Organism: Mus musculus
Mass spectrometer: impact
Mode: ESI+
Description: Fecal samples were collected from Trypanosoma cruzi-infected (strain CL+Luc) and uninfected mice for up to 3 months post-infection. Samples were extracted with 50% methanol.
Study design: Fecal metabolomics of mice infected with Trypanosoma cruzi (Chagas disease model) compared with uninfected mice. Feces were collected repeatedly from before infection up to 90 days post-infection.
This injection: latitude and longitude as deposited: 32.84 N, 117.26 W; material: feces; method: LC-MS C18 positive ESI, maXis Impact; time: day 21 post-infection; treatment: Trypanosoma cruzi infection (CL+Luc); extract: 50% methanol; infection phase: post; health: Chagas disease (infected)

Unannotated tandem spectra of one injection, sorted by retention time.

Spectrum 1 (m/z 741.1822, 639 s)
#m/z	intensité
81.0377	27
87.0496	31
99.0858	44
117.0958	100
133.0900	29
151.0866	29
157.1275	33
175.1345	41
186.1295	27
351.2274	28
380.2500	33
389.2513	50
431.2740	29
432.2747	41
433.2825	29
438.2890	35
447.2965	75
461.2934	49
467.3066	38
490.3168	49
490.8185	30
491.3165	27
493.2971	31
505.3326	50
519.3362	46
563.3683	36
606.3937	42
607.4046	27
609.3849	32
621.4177	42
622.4250	27
679.4647	40
700.9684	27
725.4691	36
737.5054	69
739.4968	30

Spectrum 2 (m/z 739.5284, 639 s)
#m/z	intensité
99.0861	20
117.0956	40
151.0897	14
157.1243	14
175.1367	35
233.1784	15
313.2040	15
375.2377	15
389.2521	25
403.2521	20
432.2724	17
432.7718	14
447.2973	28
461.2968	15
467.3098	16
490.3155	18
496.3297	14
505.3392	20
519.3390	17
563.3718	21
577.3723	14
621.4257	23
667.4219	17
679.4702	21
699.7248	17
699.9630	15
700.7224	15
725.4637	16
735.7700	15
735.8219	51
736.0015	23
736.1632	72
736.2484	50
736.4970	100
736.7504	47
737.5027	29

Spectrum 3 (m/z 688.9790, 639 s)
#m/z	intensité
99.0847	20
117.0959	47
133.0901	27
175.1376	29
389.2538	33
395.2518	22
402.2624	25
409.2728	22
438.2929	28
447.2932	30
467.3083	36
496.3333	24
505.3284	30
511.3405	22
525.3517	25
525.8527	20
533.3520	21
554.3760	31
562.3737	21
563.3757	29
621.4202	22
662.7854	55
663.1217	80
663.4528	66
663.7905	32
679.4599	26
685.4572	22
685.9385	21
686.1997	22
686.4508	25
686.7917	97
687.1251	100
687.4592	68

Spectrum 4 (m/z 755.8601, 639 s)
#m/z	intensité
99.0859	50
115.0807	51
117.0958	56
133.0904	39
157.1267	41
175.1377	97
186.1258	38
233.1826	57
313.2040	45
351.2284	48
380.2488	47
389.2536	59
396.2411	68
421.2408	47
425.2684	60
447.2945	84
454.2853	78
454.7888	43
483.3078	63
496.3264	63
505.3402	69
506.3353	40
512.3296	78
541.3464	100
563.3781	74
570.3627	46
599.3826	43
621.4185	87
628.4144	41
679.4624	57
711.4467	45
711.9579	50
737.5005	62
738.5062	38

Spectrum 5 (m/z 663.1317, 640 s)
#m/z	intensité
115.0800	38
117.0960	78
175.1360	50
186.1278	47
313.2013	49
375.2343	59
389.2513	76
402.2607	67
409.2690	54
409.7738	40
431.2812	70
433.2794	53
438.2916	83
447.2930	100
460.3032	65
467.3102	67
489.3201	56
491.3184	59
505.3373	64
518.3433	70
525.3495	48
547.3666	47
549.3628	53
563.3777	60
607.4035	53
621.4207	92

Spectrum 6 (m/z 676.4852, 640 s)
#m/z	intensité
99.0860	62
117.0959	85
175.1367	84
331.2126	54
361.2184	48
389.2531	74
395.2509	61
409.2676	78
419.2595	56
424.2753	72
433.2762	48
438.2926	100
447.2896	80
453.2928	74
460.3070	52
467.3110	76
496.3300	76
505.3322	88
511.3378	75
535.3453	56
563.3761	91
593.3841	61
621.4199	89
674.2067	50

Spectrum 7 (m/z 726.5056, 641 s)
#m/z	intensité
99.0863	44
115.0800	35
117.0973	63
157.1287	37
175.1375	48
233.1781	39
313.2009	48
352.2153	35
389.2554	48
409.2635	41
410.2606	56
431.2789	55
433.2856	38
438.2870	64
439.2808	68
447.2951	61
449.2752	55
453.2984	39
460.3054	34
468.2982	61
468.8107	46
475.3079	36
482.3146	44
497.3264	44
505.3358	55
507.3123	35
526.3444	63
540.3560	43
555.3607	36
563.3739	44
565.3599	38
621.4216	64
679.4584	58
688.7194	43
723.4775	52
724.9885	100

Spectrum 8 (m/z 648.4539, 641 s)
#m/z	intensité
115.0808	33
117.0952	58
157.1110	28
157.1238	28
175.1379	30
186.1266	33
233.1782	30
273.1895	27
313.2062	34
331.2108	37
371.2451	36
380.2499	74
380.7485	37
389.2549	71
409.2693	68
409.7704	26
438.2907	68
438.7916	37
447.2945	88
467.3107	100
467.8122	46
496.3334	44
505.3374	61
525.3486	28
554.3693	42
563.3794	88
583.3932	28
583.8929	27
621.4214	68

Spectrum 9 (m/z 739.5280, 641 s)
#m/z	intensité
99.0854	16
117.0957	31
157.1264	16
175.1371	32
186.1274	12
351.2253	15
374.2281	16
377.2173	14
380.2507	13
389.2514	21
403.2549	13
432.2703	19
438.2904	21
447.2955	21
461.2925	24
461.7949	14
467.3098	13
490.3151	20
496.3283	17
505.3393	23
548.3569	17
563.3797	17
577.3836	15
621.4183	30
679.4659	15
699.7243	13
699.9752	15
725.4684	17
735.8212	38
735.9981	34
736.1652	41
736.2494	61
736.4953	100
736.7448	30
736.9976	31
737.4916	32

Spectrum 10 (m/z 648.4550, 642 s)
#m/z	intensité
115.0809	2
117.0960	4
175.1374	4
186.1284	2
233.1786	3
313.1997	3
331.2131	3
351.2268	2
371.2435	3
380.2501	5
389.2553	6
390.2566	2
409.2698	6
409.7709	3
429.2848	2
438.2920	7
438.7920	3
447.2920	7
448.2978	2
467.3088	6
467.8103	2
496.3318	5
496.8291	2
505.3363	6
506.3413	2
525.3511	3
554.3740	3
554.8782	2
563.3792	6
564.3785	2
621.4207	6
622.4278	2
648.4457	100

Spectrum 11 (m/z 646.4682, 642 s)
#m/z	intensité
117.0954	47
157.1094	29
157.1265	29
175.1384	38
186.1287	37
233.1781	35
313.2049	41
331.2129	29
351.2270	21
371.2437	32
380.2487	48
380.7505	26
389.2538	82
390.2574	23
409.2692	49
409.7739	33
438.2920	70
438.7941	29
447.2946	100
448.3055	23
467.3141	64
467.8173	36
496.3325	60
496.8367	26
505.3370	77
525.3523	38
525.8548	26
554.3703	27
563.3784	70
564.3787	29
621.4186	83
622.4214	26
643.4426	27
643.7729	36
644.1068	22

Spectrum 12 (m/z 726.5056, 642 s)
#m/z	intensité
99.0858	37
117.0964	53
157.1088	30
157.1270	39
175.1390	48
186.1283	35
313.2007	36
380.2510	32
381.2408	38
389.2539	54
409.2697	33
409.7726	30
410.2582	54
410.7629	29
438.2899	33
438.7949	33
439.2809	53
439.7796	30
447.2948	84
449.2755	31
467.3077	44
468.3020	64
496.3298	50
497.3217	31
505.3364	66
507.3152	30
526.3431	48
555.3655	54
563.3821	43
621.4238	43
623.4008	38
679.4545	53
681.4440	45
710.4850	29
724.9901	100

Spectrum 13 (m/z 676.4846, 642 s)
#m/z	intensité
115.0803	74
117.0964	96
157.1278	60
175.1374	68
380.2464	48
389.2491	53
403.2506	63
424.2771	54
438.2913	69
447.2932	100
453.2969	62
467.3187	66
477.3048	51
482.3158	77
496.3311	51
497.3206	50
505.3301	70
535.3461	48
554.3712	75
563.3705	76
583.3932	56
591.3889	53
609.3878	50
621.4146	51
656.4302	55
673.7108	52
674.4391	75
674.6874	64
674.9428	47

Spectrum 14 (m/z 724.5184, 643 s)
#m/z	intensité
99.0848	23
117.0962	44
157.1268	31
175.1374	35
186.1283	18
197.1200	19
233.1789	26
371.2401	18
381.2428	18
389.2533	23
391.2334	20
410.2613	28
438.2900	24
439.2810	20
447.2958	41
467.3123	28
468.3074	29
496.8291	19
497.3234	23
505.3372	26
525.3514	18
526.3440	18
526.8406	18
555.3644	23
563.3768	27
584.3869	25
621.4167	36
679.4535	41
681.4492	22
720.8132	47
721.1491	85
721.2437	23
721.4880	100
721.7513	19
721.8153	50
722.4855	24

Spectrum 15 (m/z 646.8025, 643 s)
#m/z	intensité
99.0853	21
117.0957	60
157.1083	22
175.1376	33
186.1292	26
233.1788	24
313.2040	28
331.2125	30
351.2284	35
371.2463	23
380.2467	43
380.7524	16
389.2543	70
409.2698	52
409.7713	32
429.2850	23
438.2905	66
438.7960	36
447.2944	100
448.2960	18
467.3129	55
467.8177	17
496.3327	47
496.8363	24
505.3363	85
525.3547	33
545.3729	17
554.3767	32
563.3793	69
564.3795	28
621.4199	83
622.4269	35

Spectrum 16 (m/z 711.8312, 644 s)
#m/z	intensité
99.0847	34
117.0946	67
157.1282	38
175.1374	66
191.1301	39
233.1790	32
380.2470	52
388.2452	51
389.2540	65
409.2733	48
417.2682	59
438.2903	83
446.2901	75
447.2977	84
453.2971	39
463.2882	45
467.3152	60
475.3143	47
496.3305	38
496.8350	38
504.3314	70
504.8367	42
505.3344	75
563.3817	57
621.4219	63
637.4187	41
663.1266	39
679.4615	52
695.4551	37
709.4839	58
709.9936	64
710.2374	100

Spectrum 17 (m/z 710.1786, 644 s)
#m/z	intensité
99.0860	35
117.0967	100
157.1261	40
175.1367	60
186.1295	33
389.2522	52
405.2516	36
409.2697	49
417.2678	45
431.2805	36
438.2888	58
438.7963	31
446.2864	32
447.2944	79
463.2884	40
467.3068	43
475.3105	33
504.3283	52
505.3369	66
521.3290	31
525.3538	31
533.3447	36
563.3819	65
621.4184	47
637.4138	37
679.4703	53
695.4627	45
706.4766	40
706.8143	58
707.1503	41

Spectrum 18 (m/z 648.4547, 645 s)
#m/z	intensité
117.0960	4
157.1084	1
175.1380	3
186.1275	2
313.2041	2
331.2126	2
351.2275	2
371.2448	2
380.2502	3
389.2535	5
409.2694	4
409.7720	2
438.2904	5
438.7913	2
447.2963	7
448.2982	2
467.3116	4
467.8162	2
496.3335	3
496.8335	2
505.3358	4
506.3399	2
525.3538	2
525.8579	2
554.3701	2
563.3782	5
564.3813	2
621.4199	6
622.4247	2
645.4299	2
645.6807	4
645.9293	2
646.1814	2
648.4451	100

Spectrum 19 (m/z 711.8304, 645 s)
#m/z	intensité
117.0959	80
157.1257	36
175.1364	62
233.1774	35
359.2253	56
380.2509	52
388.2471	59
389.2533	64
405.2503	55
409.2676	50
417.2654	56
438.2891	61
446.2907	97
446.7884	40
447.2954	93
467.3113	53
475.3132	66
475.8094	44
496.3319	73
504.3287	65
505.3351	68
518.3501	36
525.3552	40
533.3486	39
562.3687	45
563.3802	73
579.3740	37
621.4233	63
637.4149	42
679.4635	57
695.4588	49
709.4763	36
709.9875	53
710.2346	100

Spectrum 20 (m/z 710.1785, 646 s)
#m/z	intensité
99.0875	38
117.0960	100
157.1274	46
175.1370	69
233.1797	41
313.2042	42
380.2497	58
389.2536	61
405.2483	41
409.2687	65
417.2637	48
438.2950	64
446.2909	57
447.2929	90
463.2887	49
467.3116	66
475.3112	58
496.3339	48
504.3286	63
505.3372	85
562.3718	45
563.3770	63
579.3675	41
621.4232	85
637.4117	44
679.4635	81
695.4560	46
706.4766	46
706.8146	52
707.1445	47

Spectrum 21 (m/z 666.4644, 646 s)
#m/z	intensité
117.0974	3
226.9571	2
389.2546	2
438.2879	2
439.2827	2
468.3014	2
496.3243	2
540.3596	3
648.1109	12
648.4446	9
648.7801	4
651.4332	2
662.7244	3
662.7864	38
662.9563	7
663.1212	100
663.2089	6
663.4550	94
663.6931	5
663.7882	34
663.9347	2
664.1235	15
664.4500	5

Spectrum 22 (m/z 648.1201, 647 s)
#m/z	intensité
117.0959	50
175.1366	27
186.1300	23
233.1776	22
313.2014	31
331.2123	25
351.2263	25
371.2429	27
380.2507	46
389.2554	70
409.2708	55
409.7694	21
429.2853	19
438.2906	58
438.7947	32
447.2961	90
448.2997	20
467.3126	55
467.8148	28
496.3291	46
496.8338	25
505.3371	72
506.3406	19
525.3557	36
554.3753	23
563.3789	61
564.3823	22
621.4203	77
622.4227	21
645.4272	65
645.6794	100
645.9303	78
646.1844	39
646.4346	25

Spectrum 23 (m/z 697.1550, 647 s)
#m/z	intensité
87.0491	2
117.0966	3
157.1288	2
233.1790	3
380.2526	2
389.2553	5
395.2565	4
409.2711	3
419.2647	3
424.2744	3
438.2907	4
447.2964	4
453.2977	4
453.7954	3
467.3154	4
467.8143	2
477.3068	3
482.3195	4
496.3313	4
505.3344	4
511.3377	3
511.8387	2
525.3497	3
540.3607	3
563.3776	3
593.3925	2
621.4163	4
651.4303	3
677.4648	2
677.7145	4
677.9612	4
679.4619	4
697.1456	100

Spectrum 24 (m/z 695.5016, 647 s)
#m/z	intensité
87.0504	45
99.0839	45
117.0965	90
157.1090	49
175.1370	79
233.1782	61
313.2059	59
371.2407	43
380.2489	42
389.2545	100
395.2507	82
409.2708	60
409.7742	45
419.2620	88
424.2769	63
438.2909	87
447.2942	92
453.2939	66
467.3123	82
477.3091	47
482.3145	48
496.3324	48
505.3379	94
511.3450	42
525.3529	55
525.8551	42
535.3508	42
563.3787	69
621.4213	82
651.4315	46
677.4536	74
677.7127	76
677.9604	65
679.4626	85
692.4687	66

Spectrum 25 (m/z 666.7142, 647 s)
#m/z	intensité
115.0800	5
117.0953	6
133.0907	5
226.9549	5
233.1775	4
409.2682	4
410.2590	4
424.2735	5
438.2922	6
439.2877	4
460.3026	4
468.2996	5
496.3323	5
525.3488	5
563.3703	4
648.1108	37
648.4431	26
648.7802	11
662.7845	8
663.1211	96
663.2082	10
663.4549	100
663.7017	7
663.7891	48
663.9509	7
664.1221	19
664.1937	5
664.4585	7

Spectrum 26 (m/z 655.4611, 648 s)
#m/z	intensité
99.0881	16
115.0801	16
117.0957	26
157.1280	20
175.1387	32
359.2254	12
380.2469	14
389.2472	12
409.2701	22
432.2832	13
433.2810	14
439.2819	12
446.2846	12
447.2874	14
460.3041	12
467.3096	14
475.3028	12
496.3334	15
497.3242	14
540.3578	13
563.3749	13
621.4139	15
635.4219	13
651.7001	28
651.9464	100
652.1981	89
652.4432	72
652.6846	56
652.9412	22
653.1836	16
653.4332	31
653.7747	18

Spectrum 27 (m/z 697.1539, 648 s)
#m/z	intensité
99.0856	37
115.0798	34
117.0955	86
175.1369	55
186.1288	37
233.1783	41
389.2525	75
395.2516	59
409.2701	54
409.7719	34
419.2640	55
424.2759	55
424.7784	40
438.2924	54
438.7913	40
447.2958	100
453.2953	67
467.3100	56
477.3018	48
482.3159	59
496.3322	60
505.3347	72
511.3402	42
535.3427	35
540.3603	39
563.3771	61
593.3903	43
621.4185	64
651.4305	38
677.4548	47
677.7109	46
677.9618	55
678.2121	37
679.4639	83

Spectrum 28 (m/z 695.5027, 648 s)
#m/z	intensité
99.0858	42
117.0966	70
157.1280	59
175.1359	61
186.1283	37
366.2318	38
380.2466	38
389.2535	86
395.2547	55
409.2715	67
419.2637	76
424.2767	66
438.2881	60
447.2946	88
453.2939	51
453.7951	41
467.3098	53
477.3052	50
482.3181	79
496.3373	54
496.8337	43
505.3343	57
511.3380	55
511.8448	38
525.3503	38
540.3535	54
563.3762	100
593.3846	53
621.4232	75
651.4285	44
677.4623	65
677.7086	53
679.4593	91
692.4694	41

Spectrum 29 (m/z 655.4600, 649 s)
#m/z	intensité
108.0911	12
115.0810	11
117.0963	13
157.1098	11
157.1291	10
175.1371	15
226.9561	13
389.2508	12
396.2458	11
419.2625	12
431.2811	16
438.2881	12
447.2911	13
460.3033	11
468.3107	12
482.3214	13
496.3323	16
525.3498	10
547.3607	12
607.3979	12
651.6965	26
651.9473	100
652.1983	62
652.4434	52
652.6909	34
652.9308	19
653.1804	11
653.4319	23
653.7737	11

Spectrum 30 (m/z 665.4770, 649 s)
#m/z	intensité
175.1378	6
380.2479	4
389.2540	7
446.2846	4
447.2939	4
468.2997	4
496.3349	4
496.8316	5
505.3350	5
518.3546	4
525.3524	5
526.3392	5
540.3586	5
563.3798	6
621.4271	4
645.4267	6
645.6793	7
645.9291	5
648.1111	5
648.4426	7
662.4508	17
662.7090	26
662.7862	85
662.9581	27
663.1210	100
663.2042	11
663.4531	69
663.6883	6
663.7870	33
663.9424	6

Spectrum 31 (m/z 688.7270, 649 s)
#m/z	intensité
99.0844	6
115.0800	6
117.0944	19
133.0907	6
157.1219	6
175.1387	8
233.1821	6
313.2039	6
380.2499	6
389.2542	9
409.2684	10
419.2640	6
431.2823	7
433.2796	6
438.2926	16
447.2924	8
453.2922	5
460.3055	7
467.3130	12
467.8138	7
477.3047	6
482.3203	6
489.3200	8
496.3314	10
496.8343	7
505.3370	7
512.3314	8
525.3516	9
547.3629	6
554.3746	14
563.3779	7
621.4196	8
657.4323	6
663.1185	8
679.4627	9
688.7169	100

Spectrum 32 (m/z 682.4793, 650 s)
#m/z	intensité
115.0803	25
117.0953	68
313.2000	24
351.2297	31
380.2485	39
389.2512	31
409.2708	58
431.2805	30
433.2791	36
438.2912	44
447.2957	48
460.3003	39
467.3083	39
489.3164	49
491.3220	36
496.3318	27
496.8285	29
505.3347	34
525.3511	51
525.8569	28
563.3829	49
583.3981	26
607.3968	25
612.4163	28
621.4173	37
665.4395	29
666.4502	71
666.6987	51
666.9529	40
667.4476	27
678.9471	75
679.1967	65
679.4518	100
680.4633	82
680.7164	86
680.9640	55

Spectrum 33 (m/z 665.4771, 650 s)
#m/z	intensité
117.0968	11
175.1364	9
380.2505	8
389.2540	7
409.2657	7
438.2898	8
447.2939	13
467.3096	7
467.8079	7
489.3223	6
496.3334	8
505.3362	7
525.3480	6
547.3661	6
554.3728	8
554.8808	6
563.3793	6
621.4208	6
645.4302	7
645.6714	6
645.9292	7
646.1854	8
662.4526	24
662.7054	23
662.7831	71
662.9508	20
663.1180	100
663.2012	13
663.4529	65
663.7900	18
663.9368	6

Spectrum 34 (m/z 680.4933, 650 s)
#m/z	intensité
117.0965	6
175.1371	4
380.2486	5
389.2506	6
409.2733	8
433.2787	5
438.2872	8
438.7897	4
447.2933	8
467.3101	5
489.3255	4
491.3221	5
496.3371	5
496.8351	4
505.3360	7
525.3505	4
554.3741	4
563.3822	5
607.3999	4
621.4122	4
666.4539	5
666.7010	7
666.9623	5
677.4560	80
677.7064	100
677.9612	90
678.2104	54
678.4579	34
678.7025	23
678.9517	17

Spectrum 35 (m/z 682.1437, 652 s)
#m/z	intensité
117.0960	66
175.1369	34
179.1216	32
233.1810	28
373.2397	30
375.2414	34
380.2470	50
389.2516	56
402.2625	47
409.2706	53
431.2823	29
433.2785	57
438.2909	55
438.7921	37
447.2909	66
460.3023	55
460.8066	27
467.3156	43
489.3221	55
491.3166	33
496.3310	36
505.3351	39
518.3450	36
547.3636	36
549.3616	36
607.4055	41
621.4206	47
665.4396	34
666.4457	43
666.7014	33
666.9573	29
678.4554	53
678.7057	100
678.9497	85
679.4600	82
680.4641	93

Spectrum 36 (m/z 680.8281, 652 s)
#m/z	intensité
117.0945	6
175.1376	8
375.2363	5
389.2538	4
402.2599	5
409.2711	7
431.2817	7
433.2792	6
438.2911	8
447.2911	9
460.3058	5
467.3137	7
489.3239	5
496.3274	5
505.3366	5
549.3638	5
563.3777	6
621.4189	6
665.4479	7
666.4527	7
666.7060	7
677.4592	51
677.7095	100
677.7933	5
677.9578	76
678.2118	51
678.4583	31
678.7051	19
678.9510	14
679.1957	5

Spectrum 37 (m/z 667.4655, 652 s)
#m/z	intensité
117.0957	100
175.1363	44
313.2004	41
351.2280	40
371.2427	42
380.2452	61
381.2364	37
389.2560	78
409.2684	85
409.7715	43
438.2893	84
438.7874	51
447.2939	93
467.3128	80
468.3105	40
496.3290	71
496.8330	53
497.3228	42
505.3359	76
525.3546	47
525.8545	36
526.3445	45
554.3734	49
563.3767	56
621.4219	63
648.1063	90
648.4433	78

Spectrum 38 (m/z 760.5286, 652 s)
#m/z	intensité
99.0849	68
115.0800	40
117.0956	100
133.0895	60
157.1274	51
175.1366	70
351.2265	38
377.2139	40
403.2493	94
409.2712	42
419.2591	39
431.2822	52
432.2744	50
447.2976	97
448.2959	39
461.7952	45
490.3146	41
496.3339	40
496.8391	41
505.3369	65
519.3328	57
525.3516	42
526.3467	41
548.3554	49
555.3608	44
563.3761	78
577.3808	57
621.4227	51
635.4211	41
679.4655	85
725.4608	58
737.5053	47
757.7628	65
758.0126	67
758.2600	77
758.5153	84

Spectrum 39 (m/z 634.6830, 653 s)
#m/z	intensité
87.0500	85
115.0798	48
117.0976	49
133.0885	52
157.1263	58
158.9691	54
226.9552	46
359.2266	62
381.2440	61
388.2496	48
391.2298	54
396.2425	50
403.2579	65
405.2498	51
410.2531	92
417.2641	52
447.3002	47
454.2914	62
468.3009	59
475.3051	61
482.3224	50
483.3068	43
490.3161	48
497.3185	63
511.3345	41
533.3496	46
534.3421	41
555.3633	55
562.3730	47
581.3500	54
584.8789	43
599.4001	41
622.4180	45
631.1801	64
631.4095	100
632.4194	77

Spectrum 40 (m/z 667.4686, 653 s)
#m/z	intensité
99.0846	29
115.0807	36
117.0957	37
175.1373	50
186.1275	39
233.1782	28
331.2096	28
371.2455	34
380.2490	38
389.2537	44
409.2693	77
438.2930	57
438.7926	46
447.2937	100
467.3117	68
467.8110	27
496.3298	55
496.8361	32
497.3230	29
505.3374	52
525.3549	40
526.3465	26
554.3752	39
563.3763	44
621.4171	59
648.1136	64
648.4449	46
